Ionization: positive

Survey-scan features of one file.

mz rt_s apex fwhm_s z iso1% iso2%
600.657 253 4.3e4 2 - - -
690.103 253 4.3e4 2 - - -
597.800 253 4.1e4 2 - - -
606.803 253 3.8e4 3 - - -
696.441 253 3.7e4 2 - - -
599.525 253 3.4e4 2 - - -
697.924 253 3.4e4 2 3 65 -
597.653 253 3.4e4 2 - - -
606.952 253 3.3e4 2 - - -
696.270 253 3.2e4 2 3 124 -
824.107 253 3.1e4 2 - - -
823.316 253 2.9e4 2 - - -
592.948 253 2.9e4 2 - - -
601.791 253 2.8e4 2 - - -
603.646 253 2.5e4 2 - - -
601.495 253 2.5e4 2 - - -
823.108 253 2.5e4 2 - - -
832.908 253 2.4e4 2 - - -
610.374 253 2.3e4 2 - - -
598.492 253 2.3e4 2 - - -
592.092 253 2.2e4 2 - - -
696.109 253 1.8e4 2 - - -
604.495 253 1.7e4 2 - - -
687.745 253 1.7e4 2 - - -
463.255 253 1.7e4 1 - - -
703.944 253 1.7e4 2 - - -
701.402 253 1.5e4 2 - - -
600.797 253 6.6e4 2 - - -
606.377 253 5.9e4 2 - - -
612.667 253 5.7e4 2 1 52 -
606.520 253 5.6e4 2 - - -
606.661 253 5.4e4 2 - - -
600.367 253 5.1e4 3 - - -
607.085 253 4.8e4 2 - - -
605.813 253 4.6e4 2 - - -
605.954 253 4.2e4 2 - - -
605.671 253 3.8e4 2 - - -
607.800 253 3.5e4 2 1 42 -
599.664 253 3.5e4 2 - - -
612.253 253 3.4e4 2 - - -
